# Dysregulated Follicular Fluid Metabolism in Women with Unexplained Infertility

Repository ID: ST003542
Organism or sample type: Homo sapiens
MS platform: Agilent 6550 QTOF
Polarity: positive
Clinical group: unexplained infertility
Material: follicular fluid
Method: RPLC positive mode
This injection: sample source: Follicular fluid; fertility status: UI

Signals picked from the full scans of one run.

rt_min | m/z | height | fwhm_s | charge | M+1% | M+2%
19.42 | 239.971 | 5.3e2 | 130 | - | - | -
19.42 | 204.885 | 5.1e2 | 93 | - | - | -
19.42 | 177.124 | 4.8e2 | 41 | - | - | -
19.42 | 362.859 | 4.3e2 | 36 | - | - | -
19.42 | 317.962 | 3.0e2 | 30 | - | - | -
19.43 | 132.900 | 5.2e2 | 12 | - | - | -
19.43 | 259.077 | 4.8e2 | 13 | - | - | -
19.43 | 219.019 | 4.4e2 | 11 | - | - | -
19.43 | 122.023 | 3.5e2 | 11 | - | - | -
19.43 | 302.958 | 3.2e2 | 34 | - | - | -
19.43 | 180.988 | 3.1e2 | 23 | - | - | -
19.43 | 663.445 | 3.0e2 | 34 | - | - | -
19.43 | 320.968 | 2.9e2 | 23 | - | - | -
19.45 | 191.103 | 4.9e2 | 73 | - | - | -
19.45 | 224.125 | 4.2e2 | 36 | - | - | -
19.45 | 110.007 | 3.2e2 | 13 | - | - | -
19.50 | 179.025 | 1.3e3 | 65 | - | - | -
19.50 | 120.052 | 9.0e2 | 23 | - | - | -
19.50 | 146.087 | 5.6e2 | 15 | - | - | -
19.50 | 182.077 | 5.1e2 | 26 | - | - | -
19.50 | 178.992 | 4.6e2 | 32 | - | - | -
19.50 | 143.957 | 4.5e2 | 39 | - | - | -
19.50 | 248.982 | 3.9e2 | 25 | - | - | -
19.50 | 101.033 | 3.7e2 | 23 | - | - | -
19.50 | 358.952 | 2.9e2 | 28 | - | - | -
19.58 | 146.058 | 1.3e3 | 18 | - | - | -
19.58 | 150.054 | 5.6e2 | 44 | - | - | -
19.58 | 100.531 | 5.6e2 | 58 | - | - | -
19.58 | 150.073 | 5.2e2 | 16 | - | - | -
19.58 | 227.072 | 4.7e2 | 20 | - | - | -
19.58 | 135.011 | 4.5e2 | 123 | - | - | -
19.58 | 225.064 | 4.1e2 | 57 | - | - | -
19.58 | 285.052 | 3.8e2 | 36 | - | - | -
19.58 | 225.180 | 3.4e2 | 21 | - | - | -
19.61 | 194.009 | 6.3e2 | 43 | - | - | -
19.61 | 208.979 | 4.6e2 | 25 | - | - | -
19.61 | 167.010 | 3.9e2 | 66 | - | - | -
19.61 | 225.145 | 3.0e2 | 16 | - | - | -
19.61 | 150.981 | 2.9e2 | 27 | - | - | -
19.65 | 172.014 | 1.6e3 | 20 | - | - | -
